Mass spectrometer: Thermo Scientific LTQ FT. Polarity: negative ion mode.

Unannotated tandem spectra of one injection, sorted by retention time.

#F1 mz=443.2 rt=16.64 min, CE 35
142.8 ... 25, 161.0 ... 54, 189.0 ... 42, 219.1 ... 40, 221.1 ... 47, 237.1 ... 100, 281.2 ... 26, 395.2 ... 24, 397.1 ... 36, 425.4 ... 25

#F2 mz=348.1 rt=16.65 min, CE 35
207.0 ... 96, 208.1 ... 4, 278.9 ... 3, 290.9 ... 23, 304.0 ... 100, 305.1 ... 6

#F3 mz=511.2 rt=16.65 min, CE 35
465.1 ... 100, 466.0 ... 22

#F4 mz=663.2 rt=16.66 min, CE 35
443.1 ... 100, 511.0 ... 6, 594.0 ... 4, 594.8 ... 5, 600.6 ... 5, 601.3 ... 43, 602.3 ... 13, 614.9 ... 3, 615.9 ... 10, 617.0 ... 24

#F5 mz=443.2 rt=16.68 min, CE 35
143.1 ... 29, 161.0 ... 100, 179.2 ... 19, 189.0 ... 55, 219.0 ... 74, 221.0 ... 41, 236.9 ... 69, 381.1 ... 19, 405.7 ... 20, 425.2 ... 54

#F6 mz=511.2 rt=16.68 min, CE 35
443.1 ... 3, 465.1 ... 100, 466.1 ... 19

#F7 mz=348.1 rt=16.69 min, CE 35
207.0 ... 93, 208.0 ... 4, 290.9 ... 26, 303.2 ... 3, 304.0 ... 100, 305.1 ... 6

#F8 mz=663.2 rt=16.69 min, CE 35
443.1 ... 100, 510.9 ... 4, 593.0 ... 3, 601.3 ... 42, 602.4 ... 8, 615.1 ... 6, 616.1 ... 8, 617.0 ... 22, 618.1 ... 5

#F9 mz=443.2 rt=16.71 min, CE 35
143.0 ... 50, 148.8 ... 16, 161.1 ... 57, 201.0 ... 20, 219.2 ... 37, 221.2 ... 23, 237.1 ... 100, 281.2 ... 43, 397.6 ... 42, 425.3 ... 42

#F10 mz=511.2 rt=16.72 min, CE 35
465.0 ... 100, 466.1 ... 22

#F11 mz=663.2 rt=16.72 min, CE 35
443.2 ... 100, 594.9 ... 3, 600.3 ... 4, 601.3 ... 29, 602.4 ... 8, 614.7 ... 3, 616.0 ... 6, 616.9 ... 14, 617.9 ... 5

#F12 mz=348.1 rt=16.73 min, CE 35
207.0 ... 100, 208.1 ... 3, 290.9 ... 23, 303.4 ... 8, 304.0 ... 98, 305.1 ... 5

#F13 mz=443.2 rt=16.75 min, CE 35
142.9 ... 79, 161.1 ... 60, 189.1 ... 44, 201.2 ... 31, 218.9 ... 28, 220.9 ... 43, 237.2 ... 100, 281.0 ... 50, 396.8 ... 34, 425.2 ... 56

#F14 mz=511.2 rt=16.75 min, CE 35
465.0 ... 100, 466.1 ... 21

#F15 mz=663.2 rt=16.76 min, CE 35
443.1 ... 100, 511.0 ... 4, 592.9 ... 3, 594.9 ... 6, 601.2 ... 44, 602.3 ... 10, 615.0 ... 5, 616.1 ... 7, 616.9 ... 23, 619.0 ... 3

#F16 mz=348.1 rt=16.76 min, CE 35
207.0 ... 89, 208.1 ... 4, 290.9 ... 23, 303.9 ... 100, 305.0 ... 5

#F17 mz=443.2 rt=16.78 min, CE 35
142.8 ... 38, 158.8 ... 14, 161.0 ... 27, 178.8 ... 19, 189.0 ... 25, 219.1 ... 44, 220.9 ... 20, 237.1 ... 100, 281.1 ... 14, 397.0 ... 16

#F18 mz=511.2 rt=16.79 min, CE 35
443.1 ... 4, 465.1 ... 100, 466.1 ... 16

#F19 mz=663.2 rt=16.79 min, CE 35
443.1 ... 100, 601.2 ... 41, 602.4 ... 6, 615.0 ... 4, 616.1 ... 6, 616.8 ... 15, 617.9 ... 5

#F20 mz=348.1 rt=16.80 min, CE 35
207.0 ... 100, 208.0 ... 5, 290.9 ... 20, 303.1 ... 7, 304.0 ... 96, 305.1 ... 9

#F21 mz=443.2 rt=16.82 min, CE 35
143.0 ... 39, 160.9 ... 45, 179.0 ... 21, 189.1 ... 67, 219.0 ... 90, 237.0 ... 100, 281.0 ... 34, 394.7 ... 32, 395.8 ... 28, 425.0 ... 21

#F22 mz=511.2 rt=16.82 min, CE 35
443.2 ... 3, 465.0 ... 100, 466.0 ... 20

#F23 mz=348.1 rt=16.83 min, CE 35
206.9 ... 100, 208.0 ... 4, 290.9 ... 22, 302.9 ... 8, 304.0 ... 98, 305.1 ... 6

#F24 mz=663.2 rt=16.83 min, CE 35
443.2 ... 100, 594.7 ... 8, 600.2 ... 9, 601.3 ... 81, 602.3 ... 20, 615.0 ... 9, 615.8 ... 19, 616.8 ... 26, 617.7 ... 11, 645.8 ... 5

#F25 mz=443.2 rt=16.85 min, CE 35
142.9 ... 41, 149.0 ... 24, 161.0 ... 33, 189.1 ... 29, 219.1 ... 83, 220.9 ... 60, 237.0 ... 100, 395.4 ... 29, 396.7 ... 59, 425.1 ... 72

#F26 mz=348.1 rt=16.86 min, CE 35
207.0 ... 97, 208.1 ... 4, 290.9 ... 23, 302.0 ... 3, 303.0 ... 11, 304.0 ... 100, 305.2 ... 6

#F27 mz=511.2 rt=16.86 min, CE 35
443.0 ... 4, 464.0 ... 3, 465.1 ... 100, 466.0 ... 20

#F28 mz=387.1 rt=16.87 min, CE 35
165.0 ... 8, 225.0 ... 100, 226.0 ... 10

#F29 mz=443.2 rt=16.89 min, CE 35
161.0 ... 56, 219.1 ... 52, 220.9 ... 100, 237.0 ... 70, 281.0 ... 38, 359.0 ... 46, 396.0 ... 73, 397.1 ... 86, 397.8 ... 59, 425.1 ... 69

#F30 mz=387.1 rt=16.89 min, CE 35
165.0 ... 8, 225.0 ... 100, 226.0 ... 11

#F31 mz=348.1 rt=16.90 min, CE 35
207.0 ... 95, 208.1 ... 4, 290.9 ... 20, 303.0 ... 10, 304.0 ... 100, 305.1 ... 7

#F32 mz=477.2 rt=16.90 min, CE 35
431.0 ... 100, 432.0 ... 8

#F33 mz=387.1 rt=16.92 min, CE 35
165.0 ... 9, 225.0 ... 100, 226.1 ... 12

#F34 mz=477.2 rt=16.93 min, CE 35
431.1 ... 100, 432.0 ... 8

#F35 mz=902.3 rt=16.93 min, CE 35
288.1 ... 5, 306.0 ... 100, 307.1 ... 9, 433.1 ... 3, 595.2 ... 5, 697.6 ... 4, 773.0 ... 6, 853.8 ... 4, 855.0 ... 6, 856.0 ... 4

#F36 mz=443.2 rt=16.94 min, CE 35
218.9 ... 59, 220.9 ... 84, 280.9 ... 63, 352.8 ... 32, 359.0 ... 38, 394.8 ... 28, 395.9 ... 43, 396.9 ... 100, 397.9 ... 56, 425.2 ... 29

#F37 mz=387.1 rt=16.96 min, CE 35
164.9 ... 8, 225.0 ... 100, 226.0 ... 11

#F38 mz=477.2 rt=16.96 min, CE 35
431.1 ... 100, 432.0 ... 4

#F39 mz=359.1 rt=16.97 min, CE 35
182.0 ... 4, 197.0 ... 100, 198.0 ... 9

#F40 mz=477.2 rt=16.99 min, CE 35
431.1 ... 100, 432.1 ... 7

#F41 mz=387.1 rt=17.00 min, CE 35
165.0 ... 9, 225.0 ... 100, 226.0 ... 11

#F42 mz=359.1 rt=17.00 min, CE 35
182.1 ... 4, 196.4 ... 5, 197.0 ... 100, 198.0 ... 8

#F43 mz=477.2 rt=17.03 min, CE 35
431.0 ... 100, 432.1 ... 6

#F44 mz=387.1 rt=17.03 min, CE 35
165.0 ... 9, 225.0 ... 100, 226.1 ... 11

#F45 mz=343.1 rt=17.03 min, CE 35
137.0 ... 5, 180.9 ... 100, 182.0 ... 8, 328.1 ... 14

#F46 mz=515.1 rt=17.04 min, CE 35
161.0 ... 4, 179.0 ... 5, 191.0 ... 23, 323.0 ... 100, 324.1 ... 13, 341.0 ... 17, 342.1 ... 3, 353.0 ... 24, 354.0 ... 4, 468.9 ... 6

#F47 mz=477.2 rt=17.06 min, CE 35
431.0 ... 100, 432.0 ... 9

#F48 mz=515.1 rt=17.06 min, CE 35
178.9 ... 4, 191.0 ... 26, 323.0 ... 100, 324.1 ... 15, 340.9 ... 17, 353.0 ... 20, 469.0 ... 3

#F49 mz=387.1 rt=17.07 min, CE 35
165.0 ... 9, 225.0 ... 100, 226.1 ... 11

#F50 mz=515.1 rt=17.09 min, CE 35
161.0 ... 3, 179.0 ... 4, 191.0 ... 24, 323.0 ... 100, 324.1 ... 17, 340.9 ... 17, 342.0 ... 4, 352.9 ... 24, 354.0 ... 4, 468.8 ... 3

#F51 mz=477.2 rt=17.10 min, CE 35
431.0 ... 100, 432.0 ... 8

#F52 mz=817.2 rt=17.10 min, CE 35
599.3 ... 46, 600.4 ... 17, 653.1 ... 7, 730.3 ... 6, 769.1 ... 7, 770.0 ... 21, 771.1 ... 100, 772.3 ... 8, 795.1 ... 11, 797.1 ... 7

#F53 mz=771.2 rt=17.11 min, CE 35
609.0 ... 100, 610.1 ... 27

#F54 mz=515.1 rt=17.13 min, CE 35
179.0 ... 4, 191.0 ... 22, 323.0 ... 100, 324.1 ... 17, 341.0 ... 17, 352.9 ... 24, 353.9 ... 4

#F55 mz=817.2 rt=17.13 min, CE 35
465.9 ... 4, 589.9 ... 6, 599.3 ... 18, 600.4 ... 6, 608.3 ... 4, 653.2 ... 5, 768.9 ... 4, 769.9 ... 8, 771.0 ... 100, 795.1 ... 5

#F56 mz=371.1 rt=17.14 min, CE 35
162.9 ... 47, 325.0 ... 100, 326.0 ... 9

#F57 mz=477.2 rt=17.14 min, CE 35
388.1 ... 3, 431.0 ... 100, 432.0 ... 11

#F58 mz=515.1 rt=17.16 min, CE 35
161.1 ... 4, 179.1 ... 3, 191.0 ... 23, 323.0 ... 100, 324.1 ... 18, 340.9 ... 17, 342.0 ... 3, 353.0 ... 24, 395.0 ... 3

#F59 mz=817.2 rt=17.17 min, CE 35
303.0 ... 4, 465.1 ... 4, 467.1 ... 7, 599.4 ... 14, 607.9 ... 5, 653.0 ... 6, 748.7 ... 5, 768.9 ... 4, 769.8 ... 14, 771.1 ... 100

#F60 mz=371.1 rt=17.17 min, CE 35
162.9 ... 46, 325.0 ... 100, 326.0 ... 9
